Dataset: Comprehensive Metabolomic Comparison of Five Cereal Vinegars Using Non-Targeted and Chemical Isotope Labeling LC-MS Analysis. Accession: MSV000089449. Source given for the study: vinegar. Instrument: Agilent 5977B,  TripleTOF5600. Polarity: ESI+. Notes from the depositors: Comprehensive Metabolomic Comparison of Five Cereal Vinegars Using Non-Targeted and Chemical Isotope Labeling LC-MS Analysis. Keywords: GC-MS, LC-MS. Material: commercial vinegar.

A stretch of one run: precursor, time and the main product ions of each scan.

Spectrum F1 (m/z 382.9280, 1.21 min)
strong (>30%): 178.952 222.941 336.917
medium (5-30%): 134.963 180.949 182.957 184.953 194.941 198.940 224.948 225.938 262.920 292.931 354.947

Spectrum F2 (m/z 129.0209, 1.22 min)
strong (>30%): 68.982 69.983
medium (5-30%): 55.959 66.018 67.020 70.982 86.994 87.994
weak (<5%): 54.937 56.050 83.011 84.077 94.966 110.005

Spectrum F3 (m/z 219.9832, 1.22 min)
strong (>30%): 109.963 139.974 160.923 183.963
medium (5-30%): 56.968 68.985 84.960 108.963 121.953 127.969 132.901 144.926 148.923 178.890

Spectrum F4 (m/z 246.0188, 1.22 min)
strong (>30%): 112.958 144.932 160.908 176.899 178.954 186.955 186.966 188.921 204.899
medium (5-30%): 84.959 109.962 111.955 142.967 148.941

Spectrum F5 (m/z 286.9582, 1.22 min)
strong (>30%): 84.961 160.907 176.902 178.955 185.959 188.914 204.894 222.939 280.844
medium (5-30%): 111.961 154.954 184.963 228.893 282.858

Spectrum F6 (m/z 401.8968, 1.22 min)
strong (>30%): 84.964 182.960 280.842 296.841 324.833
medium (5-30%): 160.903 162.924 176.901 179.951 222.940 324.852 330.875 365.852 365.878

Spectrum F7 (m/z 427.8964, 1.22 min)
strong (>30%): 182.959 264.866 308.860 368.910
medium (5-30%): 84.962 184.959 198.944 318.346 319.892 326.853 340.809 345.862 366.842 386.904

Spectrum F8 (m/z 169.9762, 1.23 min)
strong (>30%): 68.983
medium (5-30%): 66.020 69.984 86.992 102.940 110.007 160.922
weak (<5%): 56.967 70.980 80.966 82.012 111.003 118.922 129.024

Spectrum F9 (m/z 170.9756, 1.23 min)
strong (>30%): 68.984 69.986 102.944 142.922
medium (5-30%): 67.022 70.982 86.995 87.995 88.955 112.006 118.922 120.954 144.926 158.900

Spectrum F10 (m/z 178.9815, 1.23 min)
strong (>30%): 68.984 102.943 114.987 118.921 144.928
medium (5-30%): 80.965 86.995 120.955 126.923 142.914 146.924 158.902 160.922 176.912

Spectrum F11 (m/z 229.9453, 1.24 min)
strong (>30%): 126.928 142.922 144.935 160.933 188.926
medium (5-30%): 102.944 118.921 139.929 145.009 158.896 170.906 200.917 222.887 223.895

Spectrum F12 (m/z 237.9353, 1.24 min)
strong (>30%): 118.918 136.934 142.924 144.924 222.890
medium (5-30%): 102.945 121.950 122.983 143.918 158.900 176.915 178.995 182.900 183.906

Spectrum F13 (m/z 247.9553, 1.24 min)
strong (>30%): 118.920 142.920 160.933 188.924 222.891
medium (5-30%): 136.928 144.922 148.937 158.904 161.937 162.909 184.900 189.016 206.940

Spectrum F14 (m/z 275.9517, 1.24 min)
strong (>30%): 118.921 136.931 142.923 144.936 160.932 188.925
medium (5-30%): 84.081 126.927 154.969 205.895 206.935 216.900 234.930 241.878

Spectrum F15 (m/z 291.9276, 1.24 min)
strong (>30%): 158.901 160.911 204.904
medium (5-30%): 102.941 118.921 142.905 144.922 176.907 183.905 197.908 218.881 222.881 222.897 250.899

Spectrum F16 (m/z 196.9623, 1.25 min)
strong (>30%): 98.982 102.946 118.919 120.955 136.929 160.935 178.997
medium (5-30%): 80.976 142.921 144.915 146.937 165.932 170.926 174.946

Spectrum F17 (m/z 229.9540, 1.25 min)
strong (>30%): 126.929 142.921 177.914 188.926 222.889
medium (5-30%): 102.943 118.919 136.933 143.929 144.918 144.934 160.927 160.939 212.104

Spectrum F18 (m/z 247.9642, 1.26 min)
strong (>30%): 70.068 84.083 118.920 126.928 142.920 144.922 188.930 222.885
medium (5-30%): 120.954 136.933 143.083 180.923 224.888 240.908

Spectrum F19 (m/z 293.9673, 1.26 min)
strong (>30%): 142.922 160.934 188.926 234.931
medium (5-30%): 118.919 126.928 136.930 144.940 149.980 195.990 200.926 206.938 234.911 252.945

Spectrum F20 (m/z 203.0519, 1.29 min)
strong (>30%): 203.052
medium (5-30%): 70.065 102.944 138.963
weak (<5%): 71.067

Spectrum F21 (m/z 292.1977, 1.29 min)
strong (>30%): 118.086 175.118
medium (5-30%): 58.069 60.059 70.067 116.072 130.095 140.069 158.095
weak (<5%): 59.077 96.076 156.046 157.105 180.901

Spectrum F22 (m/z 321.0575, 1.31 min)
strong (>30%): 321.059
medium (5-30%): 110.064 118.088 140.064 141.073 160.037 164.926 205.066 228.979 247.079
weak (<5%): 80.950 204.099 204.117 229.081

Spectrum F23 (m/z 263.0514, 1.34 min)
strong (>30%): 118.086 146.092
medium (5-30%): 58.068 59.076 86.061 87.046
weak (<5%): 128.081

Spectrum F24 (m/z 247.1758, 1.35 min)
strong (>30%): 70.067 118.087
medium (5-30%): 58.068 59.076 112.087 130.098
weak (<5%): 71.051 72.083

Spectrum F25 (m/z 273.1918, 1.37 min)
strong (>30%): 137.047 144.103
medium (5-30%): 70.068 105.051 110.035 118.090 119.035 122.061 123.065 130.095 169.100 181.097 209.086 255.149

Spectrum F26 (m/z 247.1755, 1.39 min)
strong (>30%): 72.083 118.087
medium (5-30%): 55.058 70.067 84.046 96.046 112.087 124.078 130.099 148.060
weak (<5%): 56.053 58.068 59.076 130.048

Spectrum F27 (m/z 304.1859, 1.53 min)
strong (>30%): 72.083 171.149
medium (5-30%): 55.057 162.104 199.145 205.120
weak (<5%): 129.103 144.104 148.077 161.099 187.110 198.055 212.068 244.058

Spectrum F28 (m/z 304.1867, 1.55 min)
strong (>30%): 72.082 171.148
medium (5-30%): 55.057 147.084 162.100 198.054 199.144 205.117 244.057 286.122
weak (<5%): 129.102 175.039 186.079 187.108

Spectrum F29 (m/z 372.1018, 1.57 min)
strong (>30%): 121.064 240.081 250.002 251.969 266.995 267.997 313.137
medium (5-30%): 73.048 77.036 138.092 205.064 232.106 250.969 354.171

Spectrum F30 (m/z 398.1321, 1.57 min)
strong (>30%): 121.065 152.056 266.085
medium (5-30%): 122.068 138.089 139.094 144.102 148.054 178.078 190.110 195.119 213.117 380.110 380.185
